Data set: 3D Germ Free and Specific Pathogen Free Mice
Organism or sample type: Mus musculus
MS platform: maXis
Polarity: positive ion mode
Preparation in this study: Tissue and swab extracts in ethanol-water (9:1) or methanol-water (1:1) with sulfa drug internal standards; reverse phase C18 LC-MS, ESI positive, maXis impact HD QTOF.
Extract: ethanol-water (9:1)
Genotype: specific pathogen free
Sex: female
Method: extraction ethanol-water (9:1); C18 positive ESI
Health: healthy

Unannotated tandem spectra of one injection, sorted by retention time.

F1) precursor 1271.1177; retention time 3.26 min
(350.118 100)
(351.122 46)
(106.067 29)
(160.048 25)
(922.009 20)
(352.121 17)
(162.034 16)
(372.090 12)
(174.056 12)
(1060.467 10)

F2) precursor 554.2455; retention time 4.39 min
(554.250 100)
(536.234 34)
(537.240 32)
(185.088 23)
(148.002 22)
(518.282 21)
(147.041 21)
(500.211 21)
(534.330 21)
(209.143 20)

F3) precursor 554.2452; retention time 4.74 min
(554.245 100)
(537.243 15)
(538.268 13)
(536.231 12)
(255.086 11)
(414.264 10)
(518.227 10)
(141.072 9)
(272.906 9)
(491.300 9)

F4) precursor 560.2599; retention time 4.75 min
(560.264 100)
(337.250 12)
(127.085 11)
(126.022 11)
(209.134 10)
(319.241 9)
(336.254 9)
(434.960 9)
(120.082 9)
(355.281 9)

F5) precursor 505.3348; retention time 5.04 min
(505.335 100)
(460.963 15)
(165.978 15)
(290.039 12)
(239.078 12)
(149.017 12)
(166.983 12)
(271.044 12)
(114.037 12)
(246.964 12)

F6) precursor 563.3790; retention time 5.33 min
(563.377 100)
(284.276 16)
(439.266 14)
(268.061 14)
(430.928 14)
(465.108 14)
(169.096 13)
(205.166 12)
(372.914 12)
(54.007 12)

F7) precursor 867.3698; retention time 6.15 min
(453.166 100)
(454.174 32)
(455.169 22)
(241.108 7)
(353.889 7)
(376.909 6)
(453.076 6)
(451.495 6)
(225.214 6)
(438.209 6)

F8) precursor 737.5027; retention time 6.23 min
(737.503 100)
(437.195 18)
(184.075 17)
(100.083 10)
(509.572 10)
(733.526 10)
(671.090 10)
(164.922 9)
(527.154 9)
(579.156 9)

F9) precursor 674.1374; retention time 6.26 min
(616.176 100)
(617.176 31)
(656.167 25)
(594.170 13)
(614.181 11)
(521.140 9)
(657.174 5)
(616.305 5)
(127.035 5)
(240.025 5)

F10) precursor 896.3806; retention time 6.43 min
(616.175 100)
(617.178 39)
(614.178 12)
(618.177 8)
(656.176 5)
(634.174 4)
(349.679 3)
(207.043 3)

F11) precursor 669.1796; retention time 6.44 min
(616.176 100)
(617.176 29)
(614.186 19)
(104.114 18)
(570.248 16)
(136.938 15)
(301.142 12)
(521.145 12)
(557.222 12)
(557.153 12)

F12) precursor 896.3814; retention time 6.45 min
(616.176 100)
(617.180 45)
(618.179 10)
(656.179 8)
(614.187 4)
(616.651 4)
(844.771 3)
(634.184 3)
(190.120 3)
(581.521 3)

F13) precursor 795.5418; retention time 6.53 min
(795.547 100)
(510.819 16)
(698.091 14)
(543.336 13)
(350.114 13)
(387.240 13)
(337.282 12)
(472.994 12)
(703.232 12)
(121.106 12)

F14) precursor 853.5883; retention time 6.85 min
(853.583 100)
(546.143 22)
(496.344 19)
(301.029 16)
(459.254 16)
(165.921 14)
(437.190 14)
(851.434 13)
(383.260 13)
(233.173 12)

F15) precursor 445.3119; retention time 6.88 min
(445.313 100)
(282.051 16)
(372.023 15)
(346.068 15)
(223.065 14)
(109.103 14)
(319.162 14)
(125.018 13)
(149.046 13)
(303.195 13)

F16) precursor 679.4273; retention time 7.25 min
(359.188 100)
(341.177 81)
(377.199 74)
(677.417 32)
(360.192 30)
(339.151 27)
(359.247 22)
(378.203 19)
(125.003 16)
(357.180 15)

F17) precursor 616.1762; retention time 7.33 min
(616.176 100)
(557.163 31)
(558.163 23)
(614.189 10)
(541.207 9)
(427.267 9)
(536.192 9)
(538.150 8)
(291.242 8)
(199.222 8)

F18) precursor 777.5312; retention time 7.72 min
(777.533 100)
(184.076 27)
(149.980 19)
(386.284 16)
(533.259 16)
(357.145 15)
(652.465 15)
(164.957 14)
(465.065 14)
(215.168 14)

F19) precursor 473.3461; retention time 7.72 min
(473.346 100)
(186.022 19)
(350.296 16)
(432.965 15)
(428.233 15)
(321.247 14)
(168.035 13)
(455.211 11)
(177.164 11)
(149.139 10)

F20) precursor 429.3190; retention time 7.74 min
(429.315 100)
(119.089 17)
(325.337 16)
(316.091 14)
(155.000 14)
(296.295 14)
(349.850 13)
(230.244 13)
(187.027 12)
(131.087 11)

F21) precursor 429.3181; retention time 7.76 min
(429.319 100)
(324.326 16)
(358.183 13)
(107.088 13)
(83.085 12)
(135.118 12)
(313.041 11)
(327.075 11)
(104.106 10)
(114.954 10)

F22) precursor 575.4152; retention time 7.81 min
(575.412 100)
(151.002 17)
(279.124 17)
(172.035 15)
(571.703 15)
(221.823 14)
(346.242 13)
(385.080 13)
(345.207 12)
(491.106 12)

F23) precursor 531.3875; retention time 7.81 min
(531.387 100)
(233.076 10)
(176.995 9)
(412.987 9)
(143.010 8)
(478.240 8)
(173.090 8)
(341.299 8)
(363.219 8)
(302.956 7)

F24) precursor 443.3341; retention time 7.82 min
(443.330 100)
(167.109 14)
(319.191 13)
(213.111 13)
(441.293 12)
(166.090 11)
(119.089 11)
(165.901 11)
(194.112 10)
(139.958 10)

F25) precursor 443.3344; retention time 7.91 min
(443.333 100)
(123.118 13)
(297.261 12)
(121.067 10)
(181.123 10)
(178.976 9)
(183.001 9)
(287.196 9)
(441.289 9)
(399.223 8)

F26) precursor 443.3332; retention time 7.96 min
(443.334 100)
(181.118 13)
(311.250 12)
(315.275 11)
(175.036 11)
(361.286 11)
(208.849 10)
(149.095 10)
(164.022 10)
(369.203 10)

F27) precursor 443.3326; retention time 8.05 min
(443.331 100)
(137.024 13)
(351.160 13)
(343.189 11)
(135.107 11)
(399.250 11)
(155.084 10)
(221.926 9)
(320.189 8)
(346.082 8)

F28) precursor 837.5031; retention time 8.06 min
(401.265 100)
(459.227 38)
(402.265 31)
(80.950 25)
(651.526 21)
(285.067 20)
(835.569 17)
(455.342 17)
(165.095 17)
(184.079 16)

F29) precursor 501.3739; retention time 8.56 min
(501.374 100)
(343.804 9)
(172.032 8)
(240.947 7)
(298.268 7)
(124.967 7)
(184.076 7)
(435.267 7)
(241.067 6)
(385.196 6)

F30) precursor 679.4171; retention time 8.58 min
(679.418 100)
(349.211 6)
(677.403 5)
(373.212 3)
(350.209 3)
(197.106 3)
(184.073 3)
(285.809 2)
(539.381 2)
(169.026 2)

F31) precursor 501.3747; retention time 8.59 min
(501.377 100)
(349.207 14)
(267.118 12)
(109.099 12)
(272.039 12)
(156.085 12)
(179.027 12)
(183.143 12)
(239.056 12)
(421.828 12)

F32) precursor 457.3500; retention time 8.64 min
(457.352 100)
(200.132 13)
(314.270 12)
(285.272 12)
(121.102 11)
(273.254 11)
(411.300 11)
(331.127 10)
(175.017 10)
(454.389 9)

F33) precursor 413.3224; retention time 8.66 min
(413.323 100)
(172.058 25)
(177.159 16)
(129.078 16)
(122.858 14)
(218.202 12)
(144.068 12)
(219.902 12)
(239.850 12)
(325.278 12)

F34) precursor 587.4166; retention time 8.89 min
(587.411 100)
(421.261 24)
(584.887 18)
(441.319 17)
(446.937 16)
(290.215 15)
(530.343 15)
(322.135 15)
(167.032 14)
(278.136 13)

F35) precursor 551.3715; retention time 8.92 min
(109.106 100)
(355.078 89)
(530.850 87)
(224.127 86)
(235.755 86)
(123.081 84)
(83.089 83)
(235.130 80)
(135.001 79)
(319.213 79)

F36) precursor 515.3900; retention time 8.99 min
(515.393 100)
(95.087 18)
(97.105 16)
(221.111 15)
(378.326 14)
(405.240 14)
(149.063 14)
(219.168 14)
(143.017 13)
(256.258 13)

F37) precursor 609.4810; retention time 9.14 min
(327.226 100)
(328.232 23)
(117.091 8)
(239.133 8)
(78.045 7)
(213.128 7)
(529.415 6)
(268.116 6)
(227.040 6)
(497.270 6)

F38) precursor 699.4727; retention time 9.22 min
(184.073 100)
(186.124 14)
(699.475 14)
(216.924 9)
(339.291 8)
(337.269 8)
(559.499 8)
(175.129 8)
(157.103 7)
(244.167 7)

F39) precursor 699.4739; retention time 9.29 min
(184.072 100)
(699.471 31)
(87.049 26)
(364.260 25)
(175.135 19)
(340.305 16)
(339.290 16)
(336.221 16)
(302.213 15)
(246.221 15)

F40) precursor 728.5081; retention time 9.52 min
(685.433 100)
(686.439 34)
(184.073 31)
(728.514 26)
(687.442 13)
(362.276 11)
(669.451 10)
(186.124 9)
(390.278 8)
(670.437 8)

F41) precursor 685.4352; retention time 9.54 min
(685.435 100)
(665.451 4)
(496.291 2)
(597.029 2)
(114.063 2)
(682.289 2)
(366.241 2)
(184.073 2)
(228.053 2)
(345.040 2)

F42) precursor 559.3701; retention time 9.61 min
(487.378 100)
(101.060 93)
(167.073 90)
(540.412 90)
(557.322 87)
(388.893 84)
(535.226 84)
(218.922 82)
(409.267 82)
(279.008 79)

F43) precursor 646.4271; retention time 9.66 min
(646.427 100)
(280.152 17)
(586.410 15)
(234.151 14)
(474.278 12)
(183.927 9)
(583.478 8)
(207.138 8)
(261.147 8)
(534.299 8)

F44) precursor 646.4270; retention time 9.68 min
(646.429 100)
(234.150 25)
(586.410 22)
(474.279 21)
(280.152 19)
(262.140 19)
(534.310 17)
(241.107 17)
(644.400 11)
(207.172 11)

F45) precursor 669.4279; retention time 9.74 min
(669.427 100)
(87.045 33)
(609.388 14)
(667.521 12)
(667.457 11)
(200.123 11)
(667.206 10)
(99.083 10)
(203.127 10)
(666.359 10)

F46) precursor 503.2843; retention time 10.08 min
(503.286 100)
(501.386 26)
(457.275 23)
(433.246 14)
(125.094 14)
(251.978 14)
(238.958 13)
(458.285 12)
(271.093 12)
(252.884 12)

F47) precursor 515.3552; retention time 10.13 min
(515.353 100)
(513.414 43)
(316.229 12)
(322.367 12)
(181.943 11)
(208.884 11)
(286.071 11)
(190.869 11)
(354.839 11)
(133.086 10)

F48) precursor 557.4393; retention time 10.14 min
(557.439 100)
(184.902 10)
(196.069 8)
(196.975 8)
(222.976 7)
(158.021 7)
(87.043 7)
(187.223 7)
(157.115 7)
(176.015 7)

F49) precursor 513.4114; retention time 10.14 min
(513.412 100)
(283.265 9)
(297.840 9)
(511.395 8)
(183.192 8)
(381.796 7)
(381.820 7)
(176.065 7)
(488.370 7)
(150.862 7)

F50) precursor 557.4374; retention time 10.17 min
(557.438 100)
(519.047 8)
(554.369 8)
(363.288 7)
(162.047 7)
(421.767 7)
(313.284 6)
(446.251 6)
(555.418 6)
(525.867 6)

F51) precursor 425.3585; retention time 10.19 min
(425.359 100)
(87.054 10)
(315.148 9)
(323.152 9)
(370.311 9)
(119.087 8)
(357.141 8)
(371.379 7)
(151.114 7)
(226.217 7)

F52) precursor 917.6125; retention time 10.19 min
(415.174 100)
(471.237 97)
(527.299 84)
(581.232 80)
(637.299 75)
(731.410 53)
(693.359 50)
(583.357 41)
(528.300 39)
(619.287 34)

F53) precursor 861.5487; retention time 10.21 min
(415.172 100)
(527.294 55)
(471.237 48)
(581.239 46)
(416.184 37)
(528.301 36)
(563.217 32)
(582.245 24)
(733.413 23)
(163.111 21)

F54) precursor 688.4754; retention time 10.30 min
(688.481 100)
(685.428 36)
(628.459 25)
(686.443 22)
(572.391 21)
(251.098 17)
(629.432 15)
(105.051 15)
(576.357 14)
(281.147 13)

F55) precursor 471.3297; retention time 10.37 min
(471.331 100)
(469.380 32)
(284.808 15)
(322.366 14)
(428.270 14)
(222.976 13)
(162.906 13)
(105.067 13)
(140.959 12)
(388.273 12)

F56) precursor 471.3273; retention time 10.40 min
(471.330 100)
(288.225 22)
(429.369 14)
(286.808 14)
(362.222 13)
(206.126 12)
(168.977 12)
(287.947 11)
(357.224 11)
(242.839 11)

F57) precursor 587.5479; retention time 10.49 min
(587.545 100)
(187.106 24)
(585.690 21)
(507.850 20)
(87.043 19)
(321.144 19)
(146.984 18)
(184.891 18)
(585.515 18)
(383.183 17)

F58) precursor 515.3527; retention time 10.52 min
(515.356 100)
(363.795 27)
(469.318 14)
(513.408 14)
(337.797 14)
(191.933 13)
(453.803 13)
(385.216 12)
(264.832 12)
(159.971 12)

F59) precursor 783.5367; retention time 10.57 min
(203.126 100)
(780.540 96)
(87.044 84)
(200.123 82)
(783.540 74)
(258.169 67)
(117.092 53)
(261.170 53)
(229.139 47)
(233.176 47)

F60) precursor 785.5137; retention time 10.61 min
(785.511 100)
(200.121 23)
(87.045 18)
(783.538 16)
(203.126 13)
(258.167 11)
(229.142 11)
(233.170 10)
(783.046 9)
(399.231 9)
